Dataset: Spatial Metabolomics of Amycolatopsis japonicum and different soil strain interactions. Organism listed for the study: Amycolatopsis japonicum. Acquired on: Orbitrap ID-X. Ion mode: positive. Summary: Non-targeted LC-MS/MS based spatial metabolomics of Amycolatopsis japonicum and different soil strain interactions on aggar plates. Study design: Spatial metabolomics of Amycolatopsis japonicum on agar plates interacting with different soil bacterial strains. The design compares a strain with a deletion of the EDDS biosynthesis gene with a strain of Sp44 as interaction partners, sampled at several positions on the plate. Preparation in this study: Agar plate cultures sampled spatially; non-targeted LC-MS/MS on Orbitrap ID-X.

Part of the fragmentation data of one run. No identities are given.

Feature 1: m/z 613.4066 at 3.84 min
peaks <- data.frame(productMz = c(116.108, 613.410, 123.117, 298.205, 84.081, 216.125, 338.919, 452.543, 593.111, 519.450),
  relInt = c(100, 24, 20, 17, 15, 12, 6, 6, 5, 5))

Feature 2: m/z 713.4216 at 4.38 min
peaks <- data.frame(productMz = c(216.127, 298.206, 123.118, 499.310, 84.082, 159.067, 285.186, 166.162, 202.110, 115.041, 242.143, 81.071, 216.101, 102.093, 216.090, 324.223),
  relInt = c(100, 45, 25, 19, 16, 12, 9, 7, 7, 6, 6, 5, 5, 4, 3, 2))

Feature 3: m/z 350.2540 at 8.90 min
peaks <- data.frame(productMz = c(171.120, 133.104, 115.093, 143.089, 105.073, 109.031, 87.062, 135.083, 91.020, 107.052, 156.120, 77.041, 195.078, 218.157, 157.968, 224.837, 205.895),
  relInt = c(100, 98, 79, 64, 58, 19, 18, 18, 18, 10, 7, 6, 6, 6, 6, 6, 5))

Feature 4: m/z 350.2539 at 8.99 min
peaks <- data.frame(productMz = c(171.120, 133.104, 115.094, 143.089, 105.073, 87.062, 91.021, 135.083, 109.031, 107.052, 117.073, 156.120, 121.067, 218.156, 119.994, 77.042, 75.026),
  relInt = c(100, 95, 75, 59, 47, 22, 20, 19, 18, 8, 8, 6, 5, 5, 5, 4, 4))

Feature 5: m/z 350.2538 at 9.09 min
peaks <- data.frame(productMz = c(171.120, 133.104, 115.094, 143.089, 105.073, 135.083, 87.062, 109.031, 91.021, 107.052, 156.120, 218.156, 117.073, 144.121, 121.068, 103.057, 77.041, 75.026),
  relInt = c(100, 90, 85, 68, 46, 25, 21, 19, 15, 6, 6, 5, 5, 5, 4, 4, 4, 4))

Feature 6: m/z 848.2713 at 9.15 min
peaks <- data.frame(productMz = c(355.070, 285.010, 299.062, 371.101, 359.029, 429.090, 341.019, 281.050, 223.064, 149.045, 91.057, 225.043, 332.693, 148.884, 146.016, 120.017),
  relInt = c(100, 39, 35, 35, 31, 21, 16, 15, 14, 14, 12, 8, 7, 6, 6, 5))

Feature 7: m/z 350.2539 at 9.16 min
peaks <- data.frame(productMz = c(133.104, 171.120, 143.088, 105.073, 135.083, 109.031, 115.094, 107.052, 156.120, 91.021, 87.062, 121.068, 151.115, 75.026, 218.157, 93.036, 91.027, 309.165),
  relInt = c(100, 79, 50, 46, 21, 18, 16, 8, 8, 7, 5, 4, 4, 4, 4, 3, 2, 2))

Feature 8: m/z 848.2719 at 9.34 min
peaks <- data.frame(productMz = c(355.070, 359.028, 285.010, 371.101, 299.063, 429.090, 341.018, 281.052, 149.044, 225.042, 445.120, 223.064, 268.980, 91.057, 324.987, 826.980, 89.059, 227.022),
  relInt = c(100, 45, 39, 36, 34, 25, 19, 17, 13, 12, 12, 12, 10, 6, 5, 5, 5, 4))

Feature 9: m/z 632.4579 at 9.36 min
peaks <- data.frame(productMz = c(89.060, 133.087, 177.114, 87.045, 117.092, 201.187, 131.072, 615.439, 157.160, 283.178, 632.465, 221.141, 175.099, 245.215),
  relInt = c(100, 50, 10, 10, 9, 7, 3, 3, 3, 3, 3, 3, 2, 2))

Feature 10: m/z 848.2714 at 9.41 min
peaks <- data.frame(productMz = c(355.069, 359.028, 299.061, 285.010, 429.088, 371.101, 341.016, 223.063, 281.051, 445.119, 268.979, 149.045, 225.042, 91.057, 167.055, 373.080, 324.986, 89.059),
  relInt = c(100, 41, 37, 35, 31, 30, 15, 14, 13, 11, 11, 9, 8, 6, 5, 4, 4, 3))

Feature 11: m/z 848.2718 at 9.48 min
peaks <- data.frame(productMz = c(355.069, 359.028, 285.010, 299.062, 371.100, 429.088, 341.018, 281.051, 223.063, 149.044, 268.978, 225.042, 91.057, 445.120, 373.080, 297.082, 167.055, 415.035),
  relInt = c(100, 41, 39, 34, 34, 28, 15, 13, 12, 12, 11, 9, 7, 7, 5, 5, 4, 4))

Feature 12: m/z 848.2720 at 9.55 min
peaks <- data.frame(productMz = c(355.070, 359.028, 285.010, 299.062, 371.101, 429.088, 281.051, 341.018, 223.063, 149.045, 268.979, 445.121, 225.043, 91.057, 297.083, 167.055, 415.034, 324.987),
  relInt = c(100, 38, 37, 35, 30, 28, 17, 16, 11, 11, 10, 10, 8, 8, 4, 4, 4, 4))

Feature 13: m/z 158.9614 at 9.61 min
peaks <- data.frame(productMz = c(76.933, 117.959, 94.943, 55.934, 59.930, 100.957, 72.937, 99.949, 135.970, 118.967),
  relInt = c(100, 48, 45, 11, 11, 4, 3, 3, 3, 2))

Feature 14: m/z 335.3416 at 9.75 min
peaks <- data.frame(productMz = c(92.058, 91.055, 335.344, 93.061, 242.277, 59.069, 243.281, 241.274, 212.865, 186.886, 230.875, 94.065, 208.869, 270.871, 71.013, 60.072, 139.064),
  relInt = c(100, 73, 68, 43, 32, 27, 24, 10, 6, 6, 5, 5, 4, 4, 4, 3, 3))

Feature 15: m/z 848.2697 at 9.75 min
peaks <- data.frame(productMz = c(355.072, 359.031, 285.012, 299.064, 371.104, 429.092, 281.054, 341.020, 223.065, 268.980, 149.046, 225.045, 445.123, 91.058, 373.084, 415.039, 221.085, 167.056),
  relInt = c(100, 41, 36, 31, 29, 25, 20, 15, 14, 12, 10, 9, 8, 8, 5, 4, 3, 3))

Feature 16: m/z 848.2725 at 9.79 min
peaks <- data.frame(productMz = c(355.069, 357.068, 356.071, 285.010, 359.028, 299.062, 371.100, 361.026, 431.087, 360.029, 373.098, 149.044, 223.063, 281.052, 286.011, 287.008, 341.018, 430.089),
  relInt = c(100, 75, 52, 51, 40, 38, 33, 33, 25, 24, 22, 22, 22, 20, 20, 18, 17, 17))

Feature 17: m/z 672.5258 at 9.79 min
peaks <- data.frame(productMz = c(89.060, 133.087, 459.283, 177.113, 197.191, 87.044, 221.140, 270.072, 574.502, 443.755, 426.767, 353.365, 87.038),
  relInt = c(100, 61, 23, 11, 9, 7, 3, 3, 3, 3, 3, 2, 2))

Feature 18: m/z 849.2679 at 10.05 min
peaks <- data.frame(productMz = c(355.069, 356.070, 285.010, 359.028, 299.062, 371.101, 360.028, 430.090, 372.101, 300.063, 286.010, 429.089, 281.051, 341.018, 223.064, 149.044, 268.978, 342.018),
  relInt = c(100, 73, 44, 43, 38, 29, 27, 25, 23, 22, 21, 21, 21, 16, 16, 15, 14, 12))

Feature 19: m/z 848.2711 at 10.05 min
peaks <- data.frame(productMz = c(355.069, 359.028, 285.010, 299.062, 371.100, 429.088, 281.051, 341.018, 223.064, 149.045, 268.978, 445.120, 225.043, 91.057, 167.055, 373.079, 297.082, 324.986),
  relInt = c(100, 41, 39, 33, 33, 26, 19, 16, 13, 12, 11, 9, 9, 8, 4, 4, 4, 3))

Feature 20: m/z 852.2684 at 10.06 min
peaks <- data.frame(productMz = c(357.068, 355.070, 356.070, 285.010, 361.027, 358.068, 301.060, 287.009, 299.063, 373.100, 431.087, 286.010, 359.068, 362.027, 360.029, 300.062, 281.052, 359.028),
  relInt = c(100, 59, 58, 37, 37, 34, 31, 30, 26, 24, 23, 21, 20, 20, 19, 18, 17, 16))

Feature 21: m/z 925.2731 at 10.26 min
peaks <- data.frame(productMz = c(355.070, 356.071, 359.029, 285.010, 299.063, 281.052, 429.089, 372.103, 371.102, 430.093, 360.031, 341.018, 300.063, 286.010, 223.064, 221.084, 149.045, 342.015),
  relInt = c(100, 78, 53, 46, 38, 33, 29, 28, 28, 22, 21, 19, 18, 17, 15, 12, 12, 12))

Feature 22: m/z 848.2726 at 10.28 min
peaks <- data.frame(productMz = c(355.070, 356.070, 285.010, 359.028, 299.062, 371.101, 360.028, 430.089, 372.102, 429.089, 286.010, 300.063, 281.052, 341.018, 149.045, 223.064, 268.978, 91.057),
  relInt = c(100, 76, 46, 42, 39, 31, 30, 24, 24, 23, 23, 22, 20, 16, 16, 15, 15, 12))

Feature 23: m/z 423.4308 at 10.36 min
peaks <- data.frame(productMz = c(423.432, 89.059, 149.781, 105.414, 388.635, 87.887),
  relInt = c(100, 16, 10, 6, 5, 5))

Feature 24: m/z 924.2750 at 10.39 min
peaks <- data.frame(productMz = c(355.069, 359.028, 285.010, 299.062, 371.100, 429.088, 281.051, 341.018, 223.063, 149.044, 357.067, 268.977, 356.071, 225.043, 445.119, 431.086, 167.055, 361.025),
  relInt = c(100, 47, 41, 35, 28, 28, 17, 16, 16, 14, 14, 13, 12, 9, 8, 6, 6, 4))

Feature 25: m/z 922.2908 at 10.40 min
peaks <- data.frame(productMz = c(355.070, 359.029, 285.010, 371.102, 299.063, 429.089, 281.052, 268.978, 341.019, 445.120, 149.045, 225.043, 223.063, 374.193, 448.506, 265.998, 141.129),
  relInt = c(100, 48, 39, 33, 31, 23, 15, 14, 13, 11, 11, 10, 8, 4, 4, 4, 3))

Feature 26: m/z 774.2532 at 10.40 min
peaks <- data.frame(productMz = c(355.070, 359.028, 371.101, 299.062, 285.010, 429.088, 281.052, 341.018, 223.063, 268.978, 225.043, 149.044, 445.119, 91.057, 211.206, 167.055, 297.079, 89.059),
  relInt = c(100, 43, 35, 34, 32, 22, 18, 17, 13, 13, 10, 9, 9, 9, 4, 4, 4, 3))

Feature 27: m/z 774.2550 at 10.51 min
peaks <- data.frame(productMz = c(355.069, 285.010, 299.061, 359.028, 371.101, 429.088, 281.051, 341.017, 223.063, 91.057, 225.042, 268.977, 149.044, 297.083, 445.122, 167.055, 133.085, 324.985),
  relInt = c(100, 44, 36, 36, 33, 25, 18, 15, 13, 13, 11, 11, 9, 7, 7, 4, 3, 3))

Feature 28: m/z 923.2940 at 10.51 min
peaks <- data.frame(productMz = c(355.070, 356.071, 359.029, 299.062, 285.010, 360.028, 430.090, 371.101, 429.089, 286.010, 149.044, 281.051, 372.101, 357.067, 300.063, 341.018, 223.064, 268.978),
  relInt = c(100, 71, 53, 47, 43, 28, 27, 25, 22, 22, 19, 18, 18, 17, 17, 17, 17, 16))

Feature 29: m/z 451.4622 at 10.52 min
peaks <- data.frame(productMz = c(89.060, 133.086, 79.917, 296.943, 208.932, 296.981, 144.860, 137.182, 178.075, 257.303),
  relInt = c(100, 68, 27, 25, 25, 24, 24, 24, 23, 22))

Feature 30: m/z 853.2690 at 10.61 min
peaks <- data.frame(productMz = c(357.067, 358.068, 356.070, 361.026, 355.069, 287.007, 301.059, 359.067, 362.026, 373.098, 374.099, 431.087, 285.010, 299.062, 432.087, 286.010, 300.062, 360.027),
  relInt = c(100, 76, 59, 46, 42, 37, 36, 32, 32, 30, 28, 27, 26, 25, 24, 23, 22, 21))
